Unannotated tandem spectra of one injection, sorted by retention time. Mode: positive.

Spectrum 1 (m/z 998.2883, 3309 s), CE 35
324.990; 175 / 337.347; 1000
338.379; 85 / 339.345; 89
341.161; 110 / 351.429; 126
384.445; 88 / 385.322; 91
445.114; 359 / 461.404; 98
468.717; 168 / 523.110; 160
568.530; 86 / 624.547; 174
642.632; 181 / 672.590; 92
689.049; 294 / 708.232; 118
756.190; 85 / 784.757; 95
813.024; 82 / 818.673; 81
895.720; 82 / 939.701; 126
948.750; 104 / 953.239; 173
962.861; 365 / 979.583; 105

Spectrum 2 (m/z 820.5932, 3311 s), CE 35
269.300; 11 / 287.267; 25
337.342; 431 / 339.353; 21
359.342; 13 / 361.250; 53
461.355; 11 / 499.144; 36
503.135; 13 / 529.476; 11
549.615; 27 / 623.445; 150
641.484; 1000 / 767.376; 21
785.401; 93 / 802.352; 22
803.265; 34

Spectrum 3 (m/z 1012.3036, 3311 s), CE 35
324.940; 451 / 337.241; 75
341.020; 364 / 355.085; 363
370.755; 421 / 415.159; 57
422.341; 57 / 429.020; 1000
444.522; 228 / 445.159; 176
488.762; 59 / 502.888; 519
507.456; 92 / 519.011; 78
527.438; 52 / 576.283; 95
638.621; 49 / 641.468; 60
648.274; 89 / 702.581; 56
708.755; 82 / 742.907; 72
785.800; 53 / 857.670; 75
952.800; 62 / 961.500; 150
962.258; 212 / 962.861; 102

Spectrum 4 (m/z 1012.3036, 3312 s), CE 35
281.189; 229 / 325.014; 244
326.158; 144 / 327.056; 114
327.895; 63 / 338.903; 58
341.007; 541 / 342.115; 176
355.047; 573 / 356.105; 112
358.966; 61 / 370.837; 287
371.841; 159 / 428.921; 1000
429.835; 98 / 445.058; 475
445.952; 162 / 502.753; 450
503.848; 55 / 518.714; 130
519.831; 63 / 717.562; 69
741.339; 61 / 898.605; 82
927.194; 67 / 962.484; 316
963.381; 235 / 996.807; 62

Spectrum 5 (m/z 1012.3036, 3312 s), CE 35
282.971; 109 / 295.360; 148
325.200; 493 / 327.050; 378
328.993; 92 / 341.038; 515
341.984; 405 / 342.878; 109
355.138; 1000 / 356.031; 242
357.184; 360 / 370.818; 332
373.066; 185 / 429.009; 833
430.075; 622 / 431.019; 365
444.843; 184 / 445.955; 257
462.697; 173 / 502.870; 855
503.670; 294 / 504.973; 273
519.449; 249 / 902.911; 152
963.454; 132 / 964.492; 771
968.994; 110 / 996.647; 105

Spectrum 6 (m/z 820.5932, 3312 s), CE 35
337.386; 586 / 345.345; 200
370.850; 139 / 375.072; 165
393.138; 195 / 397.174; 188
408.027; 165 / 415.129; 203
459.411; 397 / 500.524; 204
526.444; 151 / 549.615; 178
577.643; 160 / 603.671; 318
606.155; 135 / 609.517; 132
612.572; 139 / 614.638; 215
641.449; 841 / 642.450; 1000
649.040; 163 / 743.816; 315
771.457; 307 / 785.453; 344
786.503; 400 / 790.239; 191
803.464; 391 / 804.121; 258

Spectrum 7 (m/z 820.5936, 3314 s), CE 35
269.260; 15 / 287.168; 22
337.218; 534 / 339.410; 18
361.287; 57 / 499.197; 31
505.224; 11 / 529.336; 13
549.467; 26 / 623.494; 147
641.398; 1000 / 767.277; 14
784.637; 20 / 785.395; 92
802.519; 14 / 803.338; 26

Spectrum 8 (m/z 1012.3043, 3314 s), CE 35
281.224; 75 / 320.235; 73
325.133; 330 / 326.952; 39
340.972; 440 / 344.726; 50
355.211; 464 / 370.928; 271
415.062; 238 / 428.888; 1000
444.657; 289 / 445.269; 109
502.894; 335 / 523.074; 60
549.324; 48 / 587.380; 39
592.450; 47 / 645.298; 29
657.839; 33 / 707.463; 56
752.142; 31 / 847.062; 60
853.722; 36 / 926.490; 51
946.622; 40 / 961.942; 58
962.657; 224 / 995.694; 71

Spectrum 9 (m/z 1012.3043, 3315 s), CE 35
281.094; 301 / 325.035; 536
326.173; 187 / 340.956; 730
342.139; 173 / 344.709; 86
355.120; 608 / 356.064; 356
359.287; 71 / 370.879; 1000
371.805; 183 / 428.948; 944
429.952; 362 / 444.891; 560
445.865; 107 / 479.349; 110
502.812; 864 / 504.033; 497
519.794; 72 / 577.529; 109
627.789; 114 / 661.527; 80
701.232; 81 / 709.504; 149
713.620; 110 / 952.940; 127
962.778; 438 / 963.432; 277

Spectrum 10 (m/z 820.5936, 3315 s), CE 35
260.794; 291 / 281.201; 327
293.066; 111 / 310.929; 246
336.722; 186 / 425.099; 308
496.759; 311 / 503.449; 273
504.601; 307 / 511.417; 140
517.485; 116 / 571.474; 227
589.458; 195 / 602.430; 188
607.596; 138 / 616.616; 133
624.421; 1000 / 635.372; 257
642.491; 934 / 674.816; 120
695.278; 208 / 721.597; 141
729.696; 163 / 750.572; 359
775.382; 440 / 785.492; 284
790.003; 199 / 803.486; 388

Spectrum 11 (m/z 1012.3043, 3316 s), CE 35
325.034; 586 / 326.067; 279
327.018; 493 / 341.096; 659
341.902; 395 / 343.070; 237
355.113; 1000 / 356.014; 463
357.042; 342 / 370.978; 751
372.244; 168 / 428.892; 515
429.872; 839 / 430.964; 200
444.859; 576 / 445.785; 262
503.081; 675 / 503.996; 734
519.127; 165 / 519.817; 123
757.341; 109 / 794.309; 132
929.696; 174 / 946.494; 141
948.434; 207 / 962.837; 318
964.117; 199 / 964.776; 167

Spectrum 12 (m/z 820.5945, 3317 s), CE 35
287.206; 27 / 337.240; 432
339.271; 14 / 359.333; 10
361.312; 40 / 431.258; 11
499.221; 20 / 503.329; 15
529.486; 10 / 549.370; 32
557.497; 11 / 623.470; 153
641.369; 1000 / 767.343; 11
785.423; 79 / 802.814; 16
803.422; 12

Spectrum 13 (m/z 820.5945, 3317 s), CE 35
279.087; 100 / 338.719; 242
359.267; 78 / 363.176; 49
506.029; 92 / 527.407; 80
563.227; 55 / 590.549; 89
596.027; 70 / 603.528; 135
609.968; 100 / 623.583; 67
624.477; 38 / 640.775; 248
642.571; 1000 / 677.469; 103
684.000; 137 / 685.733; 51
695.396; 40 / 730.597; 49
750.443; 135 / 754.093; 78
771.788; 159 / 775.774; 58
785.597; 47 / 788.835; 44
790.230; 133 / 803.610; 226

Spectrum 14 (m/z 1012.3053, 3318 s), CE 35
281.152; 50 / 296.899; 52
325.030; 273 / 326.973; 214
341.143; 613 / 354.989; 745
370.898; 457 / 415.197; 126
428.947; 1000 / 445.042; 199
502.738; 331 / 518.957; 87
574.414; 58 / 636.287; 91
683.428; 34 / 687.816; 43
695.917; 58 / 707.333; 80
806.567; 61 / 847.311; 54
881.284; 73 / 897.491; 39
908.249; 58 / 962.284; 287
965.809; 58 / 976.344; 107
993.712; 35 / 995.082; 53

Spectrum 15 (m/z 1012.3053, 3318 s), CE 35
281.107; 48 / 325.065; 331
326.289; 77 / 327.079; 106
328.058; 34 / 341.052; 355
342.055; 55 / 355.082; 421
356.090; 34 / 370.946; 560
372.000; 177 / 413.395; 71
428.997; 1000 / 430.104; 207
444.807; 430 / 445.984; 157
502.798; 502 / 503.989; 129
518.751; 97 / 702.674; 33
742.432; 36 / 757.755; 33
869.770; 43 / 913.522; 47
945.859; 38 / 962.524; 343
963.295; 46 / 963.912; 255

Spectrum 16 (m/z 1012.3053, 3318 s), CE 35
282.141; 194 / 283.294; 123
325.033; 675 / 326.070; 268
327.134; 154 / 328.102; 218
341.046; 686 / 341.996; 441
343.181; 382 / 355.144; 730
356.051; 293 / 370.783; 892
371.850; 154 / 372.947; 145
428.896; 622 / 430.072; 1000
431.083; 275 / 445.125; 343
502.536; 412 / 503.556; 172
504.182; 110 / 504.870; 115
508.870; 161 / 709.621; 161
887.796; 150 / 947.516; 126
963.417; 750 / 964.474; 502

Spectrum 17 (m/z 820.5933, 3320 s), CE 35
287.299; 25 / 337.253; 441
339.353; 26 / 359.345; 15
361.250; 56 / 463.299; 14
471.306; 11 / 499.382; 15
549.576; 17 / 567.355; 12
623.424; 156 / 641.436; 1000
767.329; 18 / 785.249; 76
802.706; 17 / 803.356; 27

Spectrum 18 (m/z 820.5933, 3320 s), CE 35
281.124; 302 / 285.105; 383
286.199; 536 / 287.357; 548
341.382; 279 / 409.431; 165
419.298; 84 / 432.426; 270
517.320; 841 / 533.521; 219
537.997; 491 / 588.386; 87
589.500; 148 / 613.452; 565
624.582; 606 / 642.031; 1000
650.698; 164 / 729.787; 706
733.694; 115 / 757.276; 231
771.547; 200 / 772.354; 261
775.142; 312 / 776.721; 442
786.706; 224 / 789.590; 596
803.466; 419 / 804.184; 203

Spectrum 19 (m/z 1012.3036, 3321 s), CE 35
281.092; 48 / 325.195; 261
327.161; 115 / 339.385; 54
341.023; 662 / 355.151; 556
370.918; 647 / 399.314; 95
414.885; 103 / 429.120; 1000
445.005; 327 / 501.483; 50
502.843; 382 / 617.440; 66
645.556; 59 / 691.556; 58
707.364; 196 / 737.701; 80
775.155; 50 / 796.727; 79
798.465; 50 / 811.710; 133
832.318; 115 / 962.005; 256
962.758; 428 / 965.578; 100
993.823; 58 / 995.867; 68

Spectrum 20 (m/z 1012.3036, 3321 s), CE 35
280.983; 117 / 325.001; 424
326.805; 103 / 341.030; 598
342.137; 333 / 355.096; 755
356.137; 311 / 370.344; 110
371.112; 425 / 371.904; 82
415.102; 70 / 428.937; 1000
430.248; 91 / 444.727; 216
445.882; 67 / 502.784; 707
503.897; 114 / 518.752; 74
571.453; 67 / 587.757; 71
708.609; 89 / 718.850; 97
731.373; 67 / 899.625; 115
939.912; 70 / 961.301; 75
962.440; 391 / 963.462; 380

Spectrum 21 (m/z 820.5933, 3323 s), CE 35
287.271; 20 / 337.292; 490
361.314; 49 / 499.365; 15
503.361; 17 / 529.503; 15
549.539; 27 / 623.410; 161
641.428; 1000 / 767.501; 12
784.687; 13 / 785.405; 91
803.317; 14

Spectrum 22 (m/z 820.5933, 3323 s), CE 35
281.058; 180 / 282.163; 367
288.200; 151 / 337.340; 388
338.287; 860 / 347.325; 228
361.304; 180 / 453.463; 154
491.530; 229 / 501.837; 136
513.238; 244 / 517.403; 517
546.429; 184 / 549.837; 282
563.502; 171 / 576.688; 136
611.636; 438 / 642.353; 1000
648.379; 198 / 714.566; 194
753.727; 354 / 754.708; 272
761.195; 274 / 763.166; 389
763.766; 162 / 771.564; 252
772.728; 183 / 802.975; 736

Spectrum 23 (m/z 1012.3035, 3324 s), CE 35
281.140; 232 / 324.962; 752
340.975; 460 / 355.019; 736
358.926; 77 / 370.821; 407
415.190; 147 / 428.870; 1000
444.921; 549 / 450.120; 83
491.295; 35 / 502.701; 228
518.806; 217 / 624.598; 61
628.569; 44 / 665.294; 83
685.604; 34 / 707.785; 54
756.601; 41 / 762.689; 51
810.974; 60 / 814.011; 56
822.615; 79 / 944.516; 41
951.827; 62 / 953.433; 108
962.544; 273 / 989.201; 72

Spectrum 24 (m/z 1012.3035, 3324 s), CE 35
297.048; 152 / 324.976; 484
326.747; 176 / 340.979; 417
342.221; 186 / 355.010; 821
356.082; 161 / 370.840; 885
371.887; 145 / 415.089; 211
428.942; 1000 / 429.897; 174
444.868; 368 / 446.027; 281
464.675; 110 / 502.903; 878
503.989; 176 / 519.839; 76
694.289; 127 / 708.498; 74
716.002; 68 / 762.645; 85
811.931; 85 / 814.261; 184
962.023; 109 / 962.668; 281
963.666; 401 / 996.374; 69

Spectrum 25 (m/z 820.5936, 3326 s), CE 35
287.253; 28 / 337.312; 486
339.216; 20 / 361.324; 52
499.395; 25 / 543.667; 10
549.697; 19 / 605.512; 13
623.372; 137 / 641.391; 1000
767.342; 15 / 784.924; 34
785.533; 61 / 802.470; 16
803.240; 32

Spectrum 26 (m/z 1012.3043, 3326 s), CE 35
281.022; 144 / 325.006; 191
327.009; 191 / 337.359; 78
341.075; 413 / 355.235; 345
371.136; 258 / 428.932; 1000
444.244; 93 / 445.080; 281
502.798; 442 / 519.001; 67
545.623; 39 / 576.634; 42
594.267; 45 / 672.568; 45
682.586; 55 / 688.373; 57
707.576; 207 / 849.518; 43
944.595; 43 / 953.657; 78
956.963; 50 / 961.982; 156
962.781; 316 / 975.439; 163
993.602; 212 / 995.815; 114

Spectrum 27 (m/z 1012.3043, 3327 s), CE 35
281.157; 124 / 297.061; 49
324.964; 573 / 326.041; 81
327.078; 177 / 341.173; 1000
355.150; 713 / 356.127; 175
370.820; 821 / 372.153; 81
414.999; 79 / 429.060; 794
429.967; 345 / 444.886; 836
446.117; 101 / 502.791; 700
503.659; 263 / 518.694; 52
627.512; 56 / 629.477; 68
687.501; 83 / 709.447; 72
716.644; 91 / 868.397; 62
927.728; 60 / 947.377; 95
962.605; 501 / 963.508; 188

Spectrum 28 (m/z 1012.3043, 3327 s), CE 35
281.197; 161 / 295.051; 152
325.037; 315 / 325.916; 253
327.098; 351 / 328.102; 132
341.229; 832 / 342.280; 326
343.120; 181 / 355.082; 880
355.922; 434 / 357.122; 137
370.962; 1000 / 372.126; 299
428.832; 798 / 430.084; 647
430.992; 198 / 444.979; 294
445.977; 261 / 447.135; 125
503.097; 628 / 503.995; 426
504.888; 210 / 857.636; 103
928.616; 139 / 963.101; 298
963.883; 195 / 964.847; 289

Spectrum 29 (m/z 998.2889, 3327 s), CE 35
313.228; 266 / 325.268; 213
341.192; 388 / 358.999; 451
359.907; 379 / 411.265; 243
593.633; 378 / 605.344; 286
649.234; 248 / 670.651; 228
688.587; 288 / 714.503; 369
717.774; 412 / 729.396; 326
749.963; 538 / 753.603; 439
789.639; 310 / 852.609; 573
855.080; 218 / 877.236; 279
897.687; 151 / 910.541; 218
913.480; 446 / 916.680; 346
936.243; 246 / 952.632; 690
962.227; 1000 / 965.995; 321

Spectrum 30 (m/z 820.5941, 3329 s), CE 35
269.313; 13 / 285.319; 10
287.292; 35 / 335.415; 11
337.250; 462 / 339.280; 16
351.239; 13 / 361.297; 62
497.484; 11 / 499.453; 31
517.321; 16 / 531.562; 13
545.332; 10 / 549.518; 29
622.868; 15 / 623.518; 177
641.437; 1000 / 767.545; 13
785.168; 103 / 800.916; 10
802.125; 19 / 803.291; 20

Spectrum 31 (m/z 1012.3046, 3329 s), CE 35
281.196; 84 / 297.019; 73
324.852; 301 / 327.098; 243
341.156; 692 / 355.100; 816
370.833; 522 / 428.925; 1000
444.998; 648 / 502.794; 495
506.802; 59 / 576.624; 69
671.834; 82 / 698.438; 120
703.709; 66 / 707.505; 112
709.337; 78 / 717.302; 109
743.160; 89 / 757.259; 75
762.268; 55 / 832.729; 99
900.709; 75 / 924.772; 70
927.801; 71 / 945.871; 81
953.749; 55 / 962.403; 586

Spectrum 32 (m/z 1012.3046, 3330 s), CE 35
281.144; 72 / 294.142; 33
296.869; 55 / 323.201; 59
325.068; 125 / 326.214; 92
326.951; 109 / 340.191; 47
341.143; 272 / 342.219; 55
354.901; 520 / 355.951; 106
370.864; 510 / 371.795; 75
381.164; 44 / 428.976; 1000
429.931; 291 / 444.781; 462
445.915; 118 / 502.841; 326
504.029; 87 / 649.442; 38
653.740; 39 / 709.339; 58
960.323; 50 / 962.528; 346
963.505; 292 / 994.163; 45

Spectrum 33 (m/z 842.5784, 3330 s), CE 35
267.310; 138 / 271.137; 270
287.056; 134 / 361.424; 918
438.983; 194 / 495.252; 292
521.198; 136 / 527.309; 178
537.254; 162 / 545.673; 164
546.291; 149 / 549.017; 126
559.304; 186 / 560.824; 292
569.558; 225 / 573.930; 118
585.324; 201 / 644.276; 122
663.543; 1000 / 757.785; 164
765.535; 170 / 789.367; 141
792.992; 183 / 793.770; 116
807.306; 372 / 819.267; 242
823.498; 131 / 824.985; 364

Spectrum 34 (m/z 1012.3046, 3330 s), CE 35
281.337; 121 / 324.847; 160
326.097; 139 / 341.003; 511
342.217; 224 / 355.060; 609
356.192; 540 / 365.153; 118
368.307; 100 / 369.023; 103
371.011; 330 / 371.987; 239
372.994; 243 / 428.965; 1000
429.990; 402 / 430.954; 200
444.742; 871 / 445.771; 280
502.933; 284 / 503.926; 271
504.960; 202 / 518.726; 107
707.401; 157 / 736.590; 102
883.480; 136 / 963.501; 442
964.542; 748 / 995.636; 114

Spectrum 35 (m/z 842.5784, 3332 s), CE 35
265.206; 21 / 267.321; 36
269.286; 42 / 271.334; 25
283.191; 21 / 285.296; 53
287.275; 36 / 359.302; 359
361.331; 397 / 363.342; 54
429.143; 35 / 499.315; 17
521.436; 18 / 523.257; 21
537.149; 17 / 539.444; 18
553.551; 72 / 571.390; 104
579.401; 18 / 593.474; 25
645.493; 162 / 663.410; 1000
771.481; 20 / 789.475; 23
805.771; 18 / 807.239; 152
823.305; 18 / 824.966; 55

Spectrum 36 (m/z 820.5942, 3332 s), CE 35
267.119; 165 / 281.176; 175
285.338; 263 / 287.337; 184
337.163; 665 / 339.121; 248
343.326; 127 / 352.896; 176
379.359; 130 / 425.387; 224
487.403; 289 / 499.313; 170
517.101; 730 / 531.061; 248
548.708; 301 / 564.980; 111
623.590; 401 / 641.353; 1000
656.829; 217 / 661.137; 158
676.771; 179 / 679.940; 333
704.367; 207 / 707.319; 547
766.576; 122 / 774.501; 287
785.569; 672 / 801.498; 324

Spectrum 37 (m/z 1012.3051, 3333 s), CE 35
280.983; 199 / 296.842; 71
325.086; 197 / 327.024; 55
340.986; 860 / 355.044; 427
358.368; 51 / 370.946; 408
380.267; 43 / 428.991; 1000
444.935; 631 / 502.893; 483
518.374; 47 / 618.281; 51
631.652; 61 / 676.535; 62
707.461; 198 / 730.469; 74
743.293; 37 / 765.360; 41
841.711; 39 / 856.632; 36
861.128; 106 / 926.785; 88
960.799; 43 / 962.246; 557
962.873; 570 / 995.761; 57

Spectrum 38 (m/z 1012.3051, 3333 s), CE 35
281.123; 126 / 325.047; 526
326.343; 144 / 341.079; 475
342.185; 85 / 355.060; 500
358.988; 48 / 370.403; 46
371.014; 598 / 371.833; 71
414.900; 105 / 428.956; 1000
429.972; 83 / 444.947; 504
445.953; 175 / 502.866; 574
504.031; 150 / 518.539; 60
520.063; 50 / 688.466; 65
707.571; 58 / 709.719; 61
807.892; 55 / 899.290; 77
945.241; 105 / 960.024; 67
962.532; 374 / 963.834; 403

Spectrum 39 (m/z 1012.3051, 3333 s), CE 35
281.124; 92 / 325.014; 658
326.083; 192 / 327.099; 336
327.914; 106 / 340.988; 524
342.099; 388 / 354.256; 99
355.194; 1000 / 356.097; 285
371.355; 403 / 372.074; 140
372.985; 142 / 428.878; 801
430.082; 728 / 431.078; 184
445.013; 242 / 446.043; 126
446.783; 148 / 502.990; 455
503.778; 335 / 519.037; 321
710.416; 116 / 959.078; 109
963.671; 538 / 964.593; 301
996.873; 109 / 998.004; 146

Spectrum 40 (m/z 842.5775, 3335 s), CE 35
267.215; 71 / 269.212; 60
271.230; 26 / 283.337; 28
285.244; 55 / 287.213; 46
289.320; 18 / 357.260; 31
359.186; 412 / 361.277; 458
363.383; 59 / 421.234; 19
459.268; 17 / 469.499; 17
487.518; 21 / 521.223; 41
523.286; 37 / 551.433; 19
553.397; 34 / 571.399; 73
579.504; 20 / 645.461; 117
662.922; 143 / 663.577; 1000
789.364; 32 / 807.342; 166
823.307; 17 / 824.874; 42

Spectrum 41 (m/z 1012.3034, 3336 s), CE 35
325.102; 396 / 327.131; 256
341.042; 807 / 349.409; 75
355.135; 550 / 370.725; 668
373.265; 162 / 415.333; 120
424.354; 97 / 428.481; 184
429.086; 1000 / 445.074; 549
465.398; 80 / 502.856; 869
518.814; 136 / 555.378; 88
559.061; 58 / 633.758; 119
638.399; 59 / 644.598; 89
708.643; 103 / 784.587; 165
909.934; 86 / 951.407; 138
955.168; 155 / 962.188; 328
962.913; 320 / 993.826; 128

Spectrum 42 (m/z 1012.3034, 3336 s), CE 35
281.239; 174 / 324.996; 331
341.116; 391 / 341.889; 112
355.031; 911 / 356.026; 157
370.958; 207 / 372.039; 59
408.913; 47 / 415.281; 50
428.961; 1000 / 429.997; 182
445.016; 554 / 445.941; 280
502.801; 793 / 503.750; 91
506.163; 53 / 518.447; 77
639.660; 65 / 707.575; 73
708.569; 45 / 709.359; 45
716.509; 73 / 739.499; 56
907.855; 37 / 962.158; 115
963.032; 157 / 963.654; 238

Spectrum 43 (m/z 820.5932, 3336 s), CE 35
333.362; 181 / 337.316; 804
446.028; 177 / 449.092; 152
463.386; 143 / 495.502; 318
501.118; 162 / 517.438; 140
545.302; 224 / 562.881; 130
595.542; 194 / 605.504; 173
609.304; 402 / 623.266; 617
624.105; 241 / 631.309; 550
641.189; 1000 / 641.890; 398
662.901; 353 / 676.712; 106
690.645; 192 / 716.698; 151
762.337; 323 / 774.376; 151
788.494; 215 / 789.405; 333
801.646; 366 / 802.329; 165

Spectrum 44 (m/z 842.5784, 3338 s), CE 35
265.297; 26 / 267.258; 58
269.255; 57 / 271.269; 17
283.340; 24 / 285.252; 82
287.351; 35 / 289.336; 17
357.270; 27 / 359.262; 403
361.234; 426 / 363.304; 51
431.363; 16 / 513.518; 16
519.247; 16 / 521.255; 41
523.338; 39 / 539.528; 24
553.493; 59 / 571.524; 95
579.455; 25 / 589.587; 21
645.455; 106 / 663.354; 1000
789.327; 23 / 807.379; 131
824.615; 22 / 825.333; 55

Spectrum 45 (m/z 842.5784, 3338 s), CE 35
301.308; 144 / 335.139; 127
361.148; 262 / 362.216; 516
462.556; 133 / 495.398; 322
509.560; 305 / 523.530; 134
548.282; 138 / 553.933; 515
560.386; 129 / 561.477; 469
573.804; 154 / 629.733; 132
635.660; 275 / 642.685; 209
654.498; 128 / 657.598; 374
663.673; 373 / 664.599; 1000
673.631; 310 / 729.488; 148
748.897; 189 / 753.368; 146
758.268; 360 / 769.701; 201
773.281; 239 / 825.525; 841

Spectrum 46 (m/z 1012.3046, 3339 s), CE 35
295.009; 69 / 325.116; 688
327.055; 88 / 339.152; 46
340.976; 702 / 355.094; 727
371.066; 514 / 382.711; 42
415.184; 147 / 429.027; 1000
444.926; 841 / 502.795; 707
503.418; 51 / 518.865; 52
642.746; 37 / 701.810; 101
707.615; 75 / 713.508; 97
756.324; 85 / 841.564; 47
884.830; 48 / 885.943; 92
908.886; 50 / 946.309; 141
953.461; 124 / 962.189; 730
981.040; 43 / 995.455; 53

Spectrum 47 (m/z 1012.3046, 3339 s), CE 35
281.307; 96 / 325.146; 265
326.980; 58 / 341.010; 357
342.052; 108 / 355.107; 507
356.186; 136 / 357.982; 29
358.698; 29 / 370.969; 403
372.194; 62 / 415.013; 142
415.947; 53 / 429.026; 1000
430.091; 148 / 444.887; 378
446.061; 35 / 502.890; 520
503.927; 75 / 518.840; 62
519.584; 70 / 593.520; 40
681.559; 44 / 689.373; 27
707.476; 40 / 709.505; 44
962.400; 302 / 963.690; 121

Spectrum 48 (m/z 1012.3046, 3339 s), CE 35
325.184; 184 / 326.361; 307
328.005; 99 / 341.141; 634
342.028; 376 / 355.106; 868
356.000; 334 / 356.913; 106
370.910; 554 / 372.066; 356
428.920; 1000 / 430.049; 401
430.965; 337 / 444.930; 532
447.063; 136 / 502.948; 471
503.936; 354 / 504.988; 86
518.809; 117 / 520.068; 206
681.554; 113 / 707.272; 87
709.456; 696 / 867.770; 91
870.583; 103 / 962.892; 266
963.706; 524 / 964.517; 284

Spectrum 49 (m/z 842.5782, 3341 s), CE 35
265.243; 18 / 267.241; 60
269.322; 79 / 283.315; 31
285.228; 64 / 287.222; 32
357.275; 30 / 359.323; 387
361.307; 396 / 363.426; 31
461.542; 16 / 485.360; 18
501.424; 17 / 503.203; 18
523.266; 28 / 525.541; 20
553.510; 61 / 571.427; 86
579.397; 23 / 645.061; 33
645.685; 123 / 663.376; 1000
771.372; 34 / 789.242; 23
807.339; 182 / 822.986; 31
824.013; 31 / 825.196; 85

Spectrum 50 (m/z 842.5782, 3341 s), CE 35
361.398; 751 / 380.177; 209
472.463; 188 / 495.568; 186
505.528; 438 / 523.220; 280
532.209; 352 / 551.199; 448
572.580; 399 / 587.235; 187
604.727; 330 / 644.678; 622
646.391; 654 / 653.457; 155
654.782; 234 / 659.890; 178
664.154; 1000 / 665.006; 342
715.753; 295 / 732.798; 160
754.751; 288 / 782.687; 638
786.828; 349 / 793.116; 557
794.642; 305 / 806.681; 399
807.810; 490 / 812.682; 288

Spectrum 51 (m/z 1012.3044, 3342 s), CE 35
281.308; 91 / 324.950; 348
327.042; 151 / 341.151; 462
355.029; 432 / 371.022; 505
414.839; 69 / 429.081; 1000
445.059; 198 / 502.784; 381
518.668; 73 / 532.738; 89
563.029; 43 / 665.629; 36
707.262; 50 / 713.476; 97
717.627; 55 / 755.914; 44
756.633; 60 / 804.473; 84
941.701; 61 / 945.451; 49
946.321; 89 / 961.676; 132
962.613; 320 / 964.283; 64
965.653; 58 / 994.039; 68

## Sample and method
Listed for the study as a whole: Physcomitrium patens, blank sample
MS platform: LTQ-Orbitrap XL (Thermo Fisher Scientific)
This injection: strain: Gransden; organism: Physcomitrium patens; tissue: gametophore
Study: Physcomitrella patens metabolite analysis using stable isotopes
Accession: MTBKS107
